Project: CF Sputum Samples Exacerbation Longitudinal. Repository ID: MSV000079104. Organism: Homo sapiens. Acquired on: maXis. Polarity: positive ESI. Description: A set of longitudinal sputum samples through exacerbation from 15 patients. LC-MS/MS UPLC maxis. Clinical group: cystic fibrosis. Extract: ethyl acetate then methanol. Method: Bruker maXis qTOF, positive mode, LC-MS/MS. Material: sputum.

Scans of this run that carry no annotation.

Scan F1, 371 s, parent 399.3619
msms <- data.frame(mz = c(392.1550, 386.0349, 359.2352, 358.1583, 349.8967, 339.2171, 326.8978, 322.3816, 320.8985, 314.8734, 314.2205, 313.3885, 312.8834, 308.9055, 302.8458, 297.3037, 296.2983, 296.0922, 287.1204, 286.9147, 284.0229, 280.8655, 273.0000, 271.9258, 267.8748, 257.8820, 248.9513, 220.9387, 212.0807, 206.9331, 185.0479, 180.9691, 178.0175, 140.1418, 134.9995, 99.1207),
  RelativeIntensity = c(12, 11, 13, 13, 16, 12, 14, 12, 15, 13, 14, 14, 11, 11, 15, 17, 100, 11, 17, 13, 10, 14, 11, 11, 14, 10, 11, 13, 14, 13, 15, 16, 15, 10, 13, 10))

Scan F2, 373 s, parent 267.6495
msms <- data.frame(mz = c(258.0479, 248.9450, 247.2272, 245.9365, 244.9388, 231.9346, 230.9265, 228.9804, 226.0201, 218.9464, 216.9790, 210.9723, 207.9163, 203.0976, 198.9722, 193.9401, 192.9574, 185.0827, 184.0755, 180.9574, 175.1244, 169.9278, 167.0449, 163.0214, 162.9492, 160.9917, 159.0457, 153.9322, 141.0374, 138.1159, 136.9300, 125.9978, 124.9998, 112.9925, 105.0276, 104.1092),
  RelativeIntensity = c(14, 20, 17, 14, 17, 36, 16, 17, 14, 18, 14, 36, 18, 15, 17, 15, 42, 16, 100, 30, 14, 14, 15, 20, 25, 17, 17, 14, 22, 17, 40, 18, 17, 80, 19, 39))

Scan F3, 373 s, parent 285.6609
msms <- data.frame(mz = c(283.2621, 269.9308, 268.3017, 266.9278, 262.9272, 254.9953, 252.9584, 252.9204, 252.0349, 246.9019, 244.9222, 241.9268, 240.1029, 236.8799, 226.9186, 226.0261, 225.9154, 210.9693, 196.8919, 192.9600, 184.0742, 180.9584, 172.9558, 165.0088, 157.8982, 154.9450, 154.0828, 153.9396, 139.0319, 131.0038, 125.0035, 121.1026, 112.9918, 104.1084),
  RelativeIntensity = c(18, 42, 35, 22, 28, 17, 18, 18, 17, 16, 22, 20, 19, 18, 16, 21, 20, 20, 19, 22, 100, 19, 16, 17, 22, 20, 19, 18, 26, 17, 20, 22, 86, 92))

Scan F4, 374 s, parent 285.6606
msms <- data.frame(mz = c(270.9243, 268.3005, 268.1433, 264.0159, 262.9240, 260.9129, 254.9914, 242.9402, 233.9607, 230.9507, 228.9842, 226.0049, 224.9397, 222.9132, 219.9222, 212.9250, 210.9648, 208.0081, 198.9706, 192.9625, 188.8028, 185.9007, 185.0848, 184.0734, 179.0999, 176.0686, 162.9496, 161.0246, 136.9303, 124.9977, 119.0874, 112.9936, 104.1083),
  RelativeIntensity = c(24, 30, 21, 20, 18, 17, 21, 20, 18, 21, 19, 18, 18, 21, 21, 20, 35, 17, 39, 18, 19, 26, 24, 100, 18, 22, 33, 26, 19, 28, 22, 33, 29))

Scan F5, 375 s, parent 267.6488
msms <- data.frame(mz = c(258.9121, 244.9294, 242.9494, 241.9361, 240.0392, 236.9167, 228.9317, 226.9126, 224.0229, 221.9812, 217.9581, 208.9305, 205.2047, 202.9955, 202.9388, 201.0832, 200.9478, 192.9602, 188.9150, 185.9072, 185.1292, 184.0759, 180.9482, 174.0305, 172.0644, 170.9177, 162.9430, 154.9412, 149.0188, 136.9303, 134.9417, 133.0366, 124.9968, 112.9923, 104.1097, 101.9523),
  RelativeIntensity = c(48, 32, 32, 58, 40, 36, 44, 62, 40, 43, 36, 39, 51, 56, 57, 52, 45, 60, 36, 37, 33, 100, 48, 55, 53, 32, 40, 37, 37, 41, 47, 54, 43, 79, 57, 43))

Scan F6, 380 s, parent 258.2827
msms <- data.frame(mz = c(254.9606, 253.9628, 252.9508, 248.9418, 240.9620, 237.9470, 236.9470, 235.9680, 234.9399, 230.9288, 228.9257, 218.9425, 218.8787, 216.9314, 212.9279, 208.9708, 208.9363, 200.9287, 198.9214, 196.9366, 196.9104, 194.9082, 189.0107, 182.9423, 182.9046, 162.9293, 162.8708, 160.9286, 160.9034, 158.9754, 158.9291, 154.9388, 152.9535, 136.9350, 122.9515, 104.9582),
  RelativeIntensity = c(45, 28, 26, 22, 31, 20, 87, 20, 41, 25, 22, 100, 13, 30, 19, 18, 17, 53, 22, 21, 22, 16, 20, 12, 19, 24, 12, 15, 21, 17, 37, 18, 18, 20, 18, 22))

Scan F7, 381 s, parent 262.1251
msms <- data.frame(mz = c(260.1689, 245.9521, 243.9027, 239.9313, 238.9704, 238.9490, 236.9498, 231.9316, 230.9297, 228.9799, 218.9382, 218.9022, 210.9722, 206.1037, 203.9437, 201.9320, 200.9534, 199.9560, 196.9282, 195.0475, 194.9197, 192.9641, 190.9611, 182.9827, 182.9127, 175.9841, 172.9562, 170.9650, 163.9623, 154.9433, 151.1497, 143.9997, 143.0023, 141.0148, 136.9300, 93.0831),
  RelativeIntensity = c(37, 30, 38, 40, 36, 31, 57, 47, 40, 48, 100, 41, 35, 31, 43, 30, 35, 30, 37, 30, 34, 33, 38, 36, 31, 34, 35, 43, 47, 97, 33, 54, 36, 31, 55, 50))

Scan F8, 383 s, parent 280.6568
msms <- data.frame(mz = c(277.0000, 273.1480, 269.9210, 258.0386, 245.0696, 244.0382, 242.9308, 240.0309, 236.9902, 235.0731, 234.9664, 234.9160, 228.9821, 221.0955, 219.9016, 210.9701, 209.0139, 201.9336, 184.0738, 173.9255, 170.9541, 166.0612, 165.9407, 163.9521, 163.0766, 162.0059, 154.9449, 149.0334, 142.1278, 139.0319, 139.0014, 136.9330, 132.0399, 121.0238, 112.9921, 104.1087),
  RelativeIntensity = c(27, 23, 27, 30, 26, 29, 23, 54, 24, 23, 24, 31, 100, 27, 27, 34, 23, 26, 51, 27, 23, 38, 29, 25, 23, 33, 32, 23, 23, 27, 35, 40, 28, 26, 34, 81))

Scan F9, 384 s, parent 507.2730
msms <- data.frame(mz = c(507.2793, 505.3508, 496.1040, 489.2614, 461.2286, 460.1949, 446.2597, 443.2634, 433.2454, 424.8055, 422.2212, 419.1760, 416.2280, 415.2193, 414.8477, 395.0175, 388.9008, 372.8891, 372.1708, 371.1656, 370.8917, 367.8679, 350.8734, 317.0703, 314.2820, 313.2750, 313.2194, 292.9023, 280.9790, 231.0202, 195.0027, 184.0757, 177.9936, 176.9923, 167.9876, 104.1057),
  RelativeIntensity = c(62, 22, 24, 22, 28, 30, 22, 24, 27, 24, 21, 28, 27, 61, 28, 35, 36, 30, 26, 25, 23, 24, 24, 25, 25, 53, 24, 21, 25, 33, 69, 83, 35, 100, 21, 22))

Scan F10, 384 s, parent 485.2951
msms <- data.frame(mz = c(482.3877, 453.9997, 445.2816, 443.2802, 437.1971, 419.0171, 401.1790, 390.0061, 383.1607, 365.1388, 358.8166, 358.3116, 357.2275, 357.1447, 351.9696, 342.8851, 326.0132, 323.1341, 314.3757, 314.2809, 313.2785, 294.9153, 294.3175, 281.0457, 276.8940, 274.8940, 258.8705, 246.0645, 243.1046, 220.9387, 197.0874, 184.0808, 155.0131, 105.1071, 104.1065, 97.1021),
  RelativeIntensity = c(16, 23, 22, 17, 17, 19, 25, 22, 41, 27, 20, 16, 20, 18, 16, 22, 18, 20, 18, 21, 100, 26, 16, 15, 16, 17, 19, 18, 16, 15, 18, 18, 20, 34, 34, 24))

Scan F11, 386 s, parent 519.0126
msms <- data.frame(mz = c(514.2372, 507.5016, 499.0073, 498.5095, 489.3040, 480.5099, 480.4751, 467.8256, 459.2518, 458.9405, 458.7913, 458.5228, 452.1823, 451.4997, 446.6722, 445.2685, 445.0375, 443.2383, 442.4871, 439.7799, 438.2954, 438.0871, 433.9066, 429.2966, 426.8343, 425.3471, 419.1719, 417.8284, 414.0658, 397.8507, 393.0186, 387.4713, 366.1560, 218.9376, 184.0777, 104.1079),
  RelativeIntensity = c(41, 47, 100, 47, 41, 50, 48, 41, 59, 41, 70, 50, 53, 52, 44, 41, 42, 48, 83, 59, 50, 57, 59, 44, 41, 50, 41, 57, 59, 47, 56, 49, 50, 69, 77, 50))

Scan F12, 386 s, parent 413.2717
msms <- data.frame(mz = c(405.2805, 388.8985, 371.1660, 370.8892, 370.7823, 370.0736, 363.2751, 353.8726, 352.8735, 342.2442, 339.3748, 338.2082, 337.2169, 334.8575, 332.8706, 331.2119, 330.9186, 329.3926, 319.1966, 316.8560, 311.8578, 310.9285, 303.1888, 295.1888, 292.9237, 285.0905, 284.8889, 283.3425, 280.8956, 256.8762, 252.9489, 235.1524, 198.9694, 163.0157, 162.9496, 97.9925),
  RelativeIntensity = c(32, 33, 34, 100, 39, 53, 33, 42, 39, 37, 40, 38, 36, 40, 100, 40, 34, 32, 44, 46, 44, 49, 38, 40, 46, 35, 34, 61, 34, 33, 34, 39, 43, 42, 37, 57))

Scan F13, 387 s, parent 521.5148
msms <- data.frame(mz = c(519.7670, 519.2952, 519.2090, 507.5039, 498.5037, 496.8224, 479.1498, 463.8395, 463.2096, 461.8614, 459.0940, 456.8027, 455.7230, 454.0082, 452.0046, 451.4964, 448.2088, 445.9449, 442.9914, 442.4926, 430.8691, 428.8472, 424.4861, 421.1708, 412.6739, 397.8586, 395.9951, 395.4883, 370.8436, 365.1475, 339.2917, 311.1728, 184.0733, 135.0504, 125.0124, 104.1107),
  RelativeIntensity = c(40, 25, 29, 100, 41, 26, 32, 37, 24, 36, 40, 29, 24, 26, 31, 40, 25, 25, 37, 30, 33, 35, 78, 41, 23, 37, 39, 29, 23, 34, 29, 26, 71, 24, 38, 37))

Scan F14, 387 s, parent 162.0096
msms <- data.frame(mz = c(158.9704, 146.0982, 146.0806, 145.0659, 142.9856, 135.1086, 134.0983, 133.9807, 124.9723, 121.0632, 120.0798, 117.0546, 116.9310, 115.9741, 107.9624, 107.0832, 104.0123, 101.9516, 92.0567),
  RelativeIntensity = c(43, 45, 58, 63, 43, 100, 96, 99, 20, 49, 58, 50, 54, 48, 45, 52, 43, 93, 60))

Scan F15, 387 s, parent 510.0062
msms <- data.frame(mz = c(508.2788, 507.2680, 490.2519, 487.1463, 465.2421, 461.2243, 461.1773, 451.2264, 448.8199, 431.2079, 430.4478, 420.8360, 418.8827, 413.8147, 398.8755, 394.8751, 393.2790, 392.8805, 391.8831, 391.3160, 380.9062, 372.8737, 370.8838, 367.0095, 352.8812, 345.1812, 340.2975, 339.2936, 330.3830, 274.0862, 235.0914, 219.1762, 184.0753, 177.9963, 167.9825, 104.1096),
  RelativeIntensity = c(51, 26, 38, 26, 24, 27, 38, 38, 31, 22, 33, 24, 24, 37, 23, 22, 22, 37, 34, 31, 31, 23, 30, 31, 28, 34, 24, 71, 33, 27, 23, 37, 100, 48, 24, 72))

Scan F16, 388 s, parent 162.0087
msms <- data.frame(mz = c(152.9485, 148.0898, 148.0220, 146.0852, 145.0761, 144.0585, 138.9568, 137.9756, 135.1036, 134.9417, 134.0975, 133.9794, 133.0917, 131.0744, 131.0547, 128.9639, 118.9354, 116.9319, 106.9638, 105.0724, 101.9603, 97.9610, 91.0532, 88.9551),
  RelativeIntensity = c(46, 21, 41, 19, 27, 31, 49, 32, 24, 48, 71, 89, 41, 34, 56, 22, 31, 41, 48, 52, 34, 47, 44, 100))

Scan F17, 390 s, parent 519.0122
msms <- data.frame(mz = c(517.2953, 517.1930, 507.5155, 501.1302, 498.5028, 497.7633, 489.6885, 485.8119, 471.1978, 460.9209, 457.3388, 457.1176, 451.4903, 443.3472, 442.5020, 439.8300, 436.0525, 435.3090, 426.8795, 425.5237, 422.8593, 419.4205, 413.2643, 408.7978, 404.4836, 403.1878, 390.8634, 387.8396, 361.9676, 349.1600, 318.8802, 304.8892, 294.9085, 233.1577, 184.0765, 123.1193),
  RelativeIntensity = c(22, 26, 27, 22, 42, 25, 29, 28, 23, 23, 21, 29, 100, 25, 24, 34, 26, 23, 31, 29, 28, 25, 24, 24, 24, 24, 21, 24, 32, 26, 30, 33, 23, 35, 81, 28))

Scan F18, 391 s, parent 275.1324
msms <- data.frame(mz = c(271.0765, 258.9281, 248.9386, 242.8998, 241.0052, 240.9435, 234.9583, 231.9256, 230.9669, 230.9339, 228.9257, 226.0231, 214.9237, 213.9252, 212.9461, 210.9707, 208.0110, 206.9847, 204.9824, 204.7716, 198.9602, 198.9301, 194.9348, 194.9084, 192.9720, 192.9557, 172.9423, 167.0243, 166.0663, 162.9425, 154.9424, 136.9339, 133.0045, 131.0014, 117.9996, 112.9912),
  RelativeIntensity = c(37, 41, 41, 38, 38, 46, 64, 44, 41, 40, 40, 47, 38, 42, 37, 55, 36, 45, 42, 40, 38, 37, 38, 41, 56, 52, 42, 36, 46, 42, 100, 77, 46, 42, 41, 38))

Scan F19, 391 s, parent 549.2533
msms <- data.frame(mz = c(549.2576, 547.3782, 541.1580, 503.2799, 494.8636, 494.2281, 493.2264, 486.2112, 481.8458, 477.2270, 476.2205, 475.2191, 466.2085, 464.2039, 458.3609, 457.2099, 455.7994, 442.2025, 425.3389, 407.8487, 401.1849, 395.9832, 363.0627, 362.0850, 357.1937, 336.1342, 334.0903, 321.2145, 297.0415, 285.0065, 210.9725, 192.9565, 184.0769, 136.9303, 134.9972, 115.9612),
  RelativeIntensity = c(20, 21, 9, 10, 9, 8, 11, 10, 9, 10, 30, 100, 10, 12, 9, 39, 10, 8, 10, 9, 15, 12, 8, 9, 9, 11, 9, 10, 10, 8, 15, 8, 17, 13, 8, 20))

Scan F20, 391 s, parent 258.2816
msms <- data.frame(mz = c(254.9684, 252.9553, 241.9516, 237.9536, 236.9482, 235.9362, 234.9415, 230.9325, 230.9083, 218.9356, 216.9343, 212.9279, 201.9303, 200.9242, 198.9188, 194.9058, 191.9414, 182.9665, 180.9192, 176.9358, 170.9125, 164.9270, 158.0158, 156.0655, 152.9535, 136.9303, 124.9345, 113.9575, 97.9886),
  RelativeIntensity = c(44, 38, 46, 54, 94, 35, 71, 50, 32, 67, 60, 17, 47, 38, 68, 35, 16, 52, 100, 49, 25, 43, 44, 40, 52, 45, 27, 48, 49))

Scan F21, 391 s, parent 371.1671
msms <- data.frame(mz = c(368.8725, 364.8281, 354.8895, 336.8812, 329.9707, 320.8842, 319.9259, 310.3694, 305.0525, 300.8922, 299.9091, 298.9173, 293.8227, 293.3589, 290.9063, 284.8419, 283.2712, 279.8925, 276.1560, 272.8718, 254.8961, 240.0330, 236.9258, 221.0274, 212.0547, 212.0170, 201.9902, 200.9083, 189.0463, 180.9531, 161.1357, 135.1221, 113.0352, 112.9887, 97.9906, 93.0754),
  RelativeIntensity = c(37, 41, 98, 39, 41, 56, 46, 43, 52, 58, 57, 51, 41, 58, 68, 52, 100, 52, 50, 45, 50, 50, 39, 51, 44, 44, 56, 39, 44, 58, 34, 73, 42, 55, 53, 58))

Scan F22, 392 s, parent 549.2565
msms <- data.frame(mz = c(549.2598, 547.3929, 545.2909, 530.3677, 503.9319, 495.1913, 493.2256, 486.8126, 477.2307, 476.2181, 475.2168, 459.2177, 458.2029, 457.2074, 446.2181, 419.1932, 416.9461, 415.2126, 391.1624, 387.0013, 365.0677, 351.1599, 341.3060, 339.2215, 334.0867, 321.2216, 298.0474, 212.9860, 210.9705, 192.9566, 184.0754, 124.9990, 119.9577, 118.9207, 115.9622, 104.1097),
  RelativeIntensity = c(7, 7, 7, 7, 6, 7, 22, 9, 10, 32, 100, 11, 11, 37, 6, 7, 7, 7, 6, 7, 7, 7, 7, 12, 6, 7, 6, 7, 13, 7, 24, 7, 6, 7, 11, 13))

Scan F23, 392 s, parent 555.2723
msms <- data.frame(mz = c(555.2745, 552.3557, 552.3076, 529.2289, 520.7792, 502.8246, 490.8166, 482.8380, 478.8362, 464.2281, 463.2243, 424.8594, 419.1678, 416.3124, 395.0531, 370.8742, 340.2920, 339.2941, 332.9001, 320.8914, 309.1960, 300.1642, 274.0467, 270.9814, 252.9964, 234.9968, 220.9416, 216.9892, 214.9977, 198.9744, 196.9778, 182.1034, 174.0489, 133.0871, 117.0137, 97.1002),
  RelativeIntensity = c(29, 10, 10, 17, 11, 9, 9, 13, 11, 17, 65, 14, 9, 13, 12, 13, 11, 17, 14, 15, 12, 10, 12, 14, 10, 15, 11, 21, 12, 100, 22, 14, 11, 16, 15, 12))

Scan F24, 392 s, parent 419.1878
msms <- data.frame(mz = c(419.1872, 417.2672, 397.8626, 384.9135, 362.2024, 360.1977, 351.8576, 351.1780, 339.2119, 338.2099, 334.8474, 331.0562, 321.2123, 320.8949, 320.2001, 306.8801, 301.9252, 298.0577, 292.9227, 285.1140, 284.9192, 276.0898, 250.9325, 250.0893, 240.9157, 229.9657, 223.0559, 214.9131, 206.9303, 185.0479, 154.9363, 141.0172, 135.0851, 134.9672, 125.0012, 104.0143),
  RelativeIntensity = c(100, 36, 49, 31, 35, 34, 33, 37, 44, 36, 36, 39, 34, 40, 33, 40, 39, 37, 34, 31, 41, 30, 41, 37, 37, 42, 30, 36, 47, 33, 44, 33, 32, 39, 37, 43))

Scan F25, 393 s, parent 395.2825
msms <- data.frame(mz = c(395.2780, 388.8279, 380.2500, 377.9068, 377.2638, 376.9082, 357.2350, 354.9217, 351.4135, 341.8651, 340.2332, 337.9244, 337.2151, 323.2307, 321.2372, 318.8696, 314.9300, 314.2240, 313.9171, 308.9055, 302.8908, 299.9125, 286.0242, 278.8580, 258.8801, 258.1089, 243.0828, 239.9405, 212.9192, 201.0296, 186.9234, 162.9507, 151.1497, 135.0828, 124.9923, 119.0874),
  RelativeIntensity = c(100, 42, 39, 51, 35, 35, 35, 45, 53, 53, 41, 34, 34, 35, 41, 49, 34, 39, 39, 49, 40, 44, 53, 39, 41, 42, 51, 41, 36, 36, 38, 46, 34, 50, 41, 51))

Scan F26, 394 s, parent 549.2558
msms <- data.frame(mz = c(549.2527, 547.3935, 530.3484, 503.2441, 499.4876, 493.2375, 481.2344, 479.2065, 476.2194, 475.2200, 463.2268, 457.2138, 451.4801, 451.4209, 450.8545, 429.7709, 417.1086, 379.1176, 374.8555, 365.9922, 360.8590, 356.9041, 354.9142, 354.1310, 339.2279, 325.0868, 307.1696, 285.1712, 210.9719, 207.9966, 193.2063, 185.0796, 184.0733, 135.0019, 124.0773, 115.9548),
  RelativeIntensity = c(30, 17, 18, 16, 30, 17, 16, 27, 30, 100, 19, 43, 24, 18, 17, 18, 21, 17, 22, 22, 22, 20, 18, 22, 25, 25, 19, 16, 16, 19, 16, 20, 51, 18, 24, 24))

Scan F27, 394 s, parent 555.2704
msms <- data.frame(mz = c(549.2529, 533.2932, 528.8353, 506.3652, 503.2263, 502.8469, 500.8362, 479.2065, 476.8394, 471.9844, 465.2207, 463.2162, 458.8041, 448.8157, 440.8741, 438.3704, 429.8576, 422.8839, 406.0341, 401.1603, 369.2089, 363.9012, 342.9662, 339.3161, 304.8926, 302.8770, 282.9138, 279.0109, 253.0090, 252.9077, 246.9550, 227.0206, 198.9760, 197.9769, 196.9896, 133.0848),
  RelativeIntensity = c(40, 28, 34, 25, 32, 42, 31, 34, 34, 33, 40, 100, 28, 31, 29, 39, 27, 29, 38, 39, 38, 28, 50, 45, 43, 47, 42, 37, 28, 34, 37, 37, 41, 27, 30, 33))

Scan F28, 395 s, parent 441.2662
msms <- data.frame(mz = c(441.2700, 439.2375, 419.2167, 417.2590, 401.1668, 396.8232, 394.8382, 391.7610, 388.8672, 380.8362, 376.8696, 374.0391, 373.2390, 372.8507, 371.1604, 364.8700, 351.1711, 346.8952, 346.4247, 337.2188, 333.6794, 332.9055, 319.1931, 306.8766, 305.1186, 294.9529, 288.9240, 251.0407, 236.9994, 226.9546, 218.9081, 194.9586, 189.0463, 184.0692, 144.0681, 125.1036),
  RelativeIntensity = c(100, 30, 22, 27, 25, 26, 23, 26, 20, 20, 21, 37, 21, 26, 27, 31, 21, 34, 38, 20, 28, 22, 31, 21, 23, 28, 28, 39, 25, 27, 38, 21, 25, 20, 27, 32))

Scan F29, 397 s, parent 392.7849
msms <- data.frame(mz = c(391.1827, 360.3942, 357.2463, 340.1451, 340.0240, 336.8936, 336.1196, 335.1184, 332.2232, 329.9382, 322.3618, 322.1368, 321.8868, 320.3704, 316.8790, 316.0647, 314.9037, 309.9173, 307.1748, 294.8470, 288.8394, 278.9078, 264.8994, 264.0644, 258.9281, 229.1094, 215.9442, 167.0372, 165.0011, 150.0312, 149.0247, 131.0037, 123.0376, 104.1036),
  RelativeIntensity = c(61, 52, 56, 48, 69, 58, 48, 53, 47, 49, 58, 50, 48, 54, 58, 48, 58, 70, 53, 53, 68, 56, 52, 57, 47, 51, 50, 54, 50, 46, 100, 47, 49, 52))

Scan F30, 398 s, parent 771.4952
msms <- data.frame(mz = c(771.4932, 769.4728, 768.6134, 768.5831, 750.5664, 731.9114, 720.7338, 710.5269, 709.8755, 709.5114, 703.1469, 680.7778, 667.9660, 653.7433, 651.2127, 651.1203, 628.5333, 627.7651, 625.7622, 620.7639, 616.7540, 593.8207, 590.7839, 563.5708, 522.8796, 516.7993, 493.2402, 479.2631, 425.8152, 403.1638, 377.1594, 298.9035, 197.1377, 185.0804, 184.0747, 177.1079),
  RelativeIntensity = c(59, 10, 21, 19, 14, 9, 9, 10, 15, 24, 11, 11, 9, 15, 18, 14, 9, 10, 9, 11, 11, 20, 9, 15, 14, 10, 14, 14, 16, 12, 9, 11, 10, 13, 100, 16))

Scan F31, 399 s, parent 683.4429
msms <- data.frame(mz = c(683.4428, 667.0148, 665.3710, 646.0823, 642.1123, 633.6729, 618.7574, 604.7876, 599.7327, 570.7370, 566.2291, 565.1168, 558.7761, 552.7426, 552.5227, 550.9847, 538.5361, 537.1931, 530.7960, 525.8693, 524.3962, 523.2574, 485.1892, 432.8998, 414.8923, 413.2765, 404.8599, 404.1514, 360.9006, 356.8778, 323.8250, 301.1407, 300.9405, 284.9192, 250.9398, 168.0650),
  RelativeIntensity = c(100, 6, 8, 5, 6, 9, 7, 5, 6, 6, 7, 8, 9, 6, 7, 7, 9, 7, 8, 7, 6, 6, 7, 8, 8, 5, 8, 6, 10, 6, 9, 5, 7, 6, 8, 8))

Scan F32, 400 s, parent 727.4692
msms <- data.frame(mz = c(727.4734, 690.2874, 683.7356, 681.9466, 674.7521, 669.4996, 668.5347, 667.1638, 664.2780, 651.7603, 625.0157, 619.2674, 613.7477, 611.1374, 609.7410, 601.7570, 592.7543, 592.2602, 588.5415, 569.5157, 550.7979, 550.4803, 545.5047, 544.5244, 541.1996, 522.8341, 499.2919, 499.2519, 454.9203, 454.8737, 347.2252, 339.2831, 184.0786, 176.1267, 146.9826, 120.9625),
  RelativeIntensity = c(100, 15, 23, 20, 10, 12, 14, 12, 12, 8, 9, 19, 10, 11, 22, 9, 16, 20, 14, 22, 14, 14, 17, 12, 15, 12, 8, 14, 13, 10, 11, 16, 14, 17, 22, 11))

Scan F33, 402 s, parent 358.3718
msms <- data.frame(mz = c(358.3721, 343.7960, 342.3620, 341.3641, 340.3609, 336.8789, 330.9693, 330.3939, 329.8912, 322.3404, 315.3477, 314.3440, 311.8824, 303.8996, 300.9129, 298.9001, 296.3388, 290.8996, 284.8755, 278.8513, 272.9507, 270.9094, 261.1232, 252.9046, 246.9081, 245.0634, 242.8967, 229.1124, 223.0202, 216.9233, 204.9397, 196.9198, 136.9313, 118.9267, 106.0877, 102.0933),
  RelativeIntensity = c(100, 2, 3, 7, 26, 4, 2, 3, 3, 2, 3, 4, 3, 3, 3, 3, 2, 3, 3, 2, 3, 3, 3, 2, 2, 2, 3, 3, 2, 3, 3, 4, 7, 4, 14, 3))

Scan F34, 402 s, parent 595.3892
msms <- data.frame(mz = c(595.3900, 588.8409, 578.7621, 562.7726, 551.8400, 550.2189, 549.9388, 527.2874, 526.3277, 526.2828, 508.7910, 507.2434, 505.8011, 499.1451, 498.1186, 483.2492, 482.7899, 466.8221, 465.2369, 464.8001, 463.8309, 459.7894, 446.2055, 437.8580, 428.8555, 394.3414, 392.8450, 350.1909, 349.1600, 345.2255, 341.3097, 269.9766, 267.0676, 195.0336, 161.0927, 104.1057),
  RelativeIntensity = c(100, 5, 5, 5, 5, 6, 5, 5, 7, 7, 7, 5, 4, 5, 7, 4, 5, 6, 6, 5, 4, 5, 5, 5, 7, 5, 6, 5, 7, 5, 7, 5, 6, 5, 5, 7))

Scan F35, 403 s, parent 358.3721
msms <- data.frame(mz = c(358.3716, 356.7725, 356.3666, 341.3627, 340.7106, 340.3604, 339.2318, 338.7115, 338.3446, 325.3380, 320.9092, 315.3398, 314.3405, 313.2110, 307.0022, 306.9045, 303.1368, 300.9888, 297.3366, 296.3332, 294.8982, 288.9037, 288.0451, 278.9278, 278.8680, 272.8817, 269.9243, 254.9215, 251.9118, 244.8703, 228.9739, 201.8827, 200.0123, 154.9462, 106.0912, 102.0970),
  RelativeIntensity = c(100, 4, 4, 6, 4, 25, 4, 5, 5, 4, 5, 7, 6, 5, 5, 10, 5, 7, 5, 9, 5, 6, 4, 6, 5, 4, 8, 5, 9, 5, 5, 6, 5, 4, 12, 6))

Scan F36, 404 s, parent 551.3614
msms <- data.frame(mz = c(551.3627, 545.9557, 531.0757, 518.0941, 514.0568, 501.4733, 490.8254, 488.5090, 480.2264, 462.2550, 461.2583, 459.9729, 459.2945, 457.9519, 438.8998, 434.8606, 433.4756, 404.4916, 403.0359, 394.8712, 392.8687, 386.8095, 386.4730, 381.3063, 362.8807, 342.3141, 341.3133, 308.9196, 303.1437, 264.1032, 220.9387, 184.0800, 181.0896, 141.0172, 115.9591, 108.9552),
  RelativeIntensity = c(100, 5, 5, 5, 7, 6, 4, 7, 5, 4, 5, 4, 5, 5, 8, 5, 5, 6, 5, 7, 5, 5, 6, 6, 4, 6, 4, 6, 4, 6, 6, 6, 5, 6, 4, 5))

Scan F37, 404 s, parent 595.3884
msms <- data.frame(mz = c(595.3835, 592.6380, 576.8915, 573.3550, 553.0957, 539.9503, 534.7741, 526.2983, 513.8131, 505.7787, 505.7385, 504.8259, 497.1685, 474.7643, 466.9307, 464.8430, 463.2311, 447.8086, 442.4928, 434.9893, 431.2988, 420.0811, 413.2684, 396.8510, 391.2609, 365.0601, 359.9409, 314.2628, 304.9170, 298.8829, 290.0753, 267.2726, 261.1522, 230.1378, 222.9994, 104.1057),
  RelativeIntensity = c(100, 11, 10, 11, 13, 8, 10, 10, 8, 9, 13, 10, 11, 14, 11, 7, 13, 8, 12, 13, 8, 14, 11, 11, 8, 10, 9, 11, 11, 7, 13, 12, 12, 8, 14, 11))

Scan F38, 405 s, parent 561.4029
msms <- data.frame(mz = c(561.4022, 538.1437, 520.3343, 519.1274, 510.8040, 507.5303, 500.8095, 491.1606, 480.5187, 477.1784, 472.8150, 471.8072, 464.8259, 461.1260, 448.3900, 442.4844, 438.8331, 429.2801, 424.4810, 416.8648, 404.4956, 391.2412, 386.2734, 370.8945, 357.2087, 336.0612, 334.8656, 316.8861, 295.9005, 288.9342, 271.0240, 255.1217, 220.9446, 196.9310, 194.9030),
  RelativeIntensity = c(100, 2, 3, 2, 3, 3, 2, 3, 4, 2, 2, 2, 2, 2, 2, 2, 2, 3, 2, 2, 2, 2, 2, 2, 2, 2, 2, 2, 3, 2, 3, 2, 4, 3, 2))

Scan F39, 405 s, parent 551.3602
msms <- data.frame(mz = c(551.3630, 540.9682, 486.7906, 484.1640, 475.8143, 475.2241, 455.9524, 454.9373, 453.0503, 451.2560, 448.8621, 447.5392, 447.1687, 438.5371, 437.1754, 413.8269, 407.3063, 406.9931, 404.8079, 392.8016, 386.9113, 378.8465, 374.8286, 359.8654, 300.3676, 296.8804, 282.9975, 278.9045, 275.1482, 263.1241, 220.9298, 199.0958, 197.0874, 195.0142, 137.0980, 133.9725),
  RelativeIntensity = c(100, 7, 6, 9, 11, 8, 6, 9, 6, 10, 6, 6, 9, 10, 8, 9, 7, 9, 9, 11, 8, 7, 6, 10, 10, 8, 6, 9, 7, 7, 6, 7, 8, 9, 6, 6))

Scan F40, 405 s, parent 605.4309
msms <- data.frame(mz = c(605.4263, 588.4257, 569.0978, 551.1669, 544.8077, 532.0347, 530.8097, 526.7778, 514.2282, 502.7175, 501.1792, 488.7906, 483.8400, 477.2306, 475.7883, 474.8077, 472.8279, 453.2834, 441.8483, 441.7981, 419.1841, 415.2857, 390.8437, 388.1611, 383.8560, 367.2460, 365.3187, 353.2290, 342.3252, 321.2087, 317.2511, 313.2018, 300.8818, 291.2323, 149.0237, 98.9702),
  RelativeIntensity = c(100, 17, 22, 18, 16, 16, 17, 15, 16, 11, 15, 15, 21, 20, 15, 13, 13, 17, 15, 18, 11, 14, 16, 14, 18, 13, 15, 11, 11, 12, 12, 13, 14, 17, 15, 25))
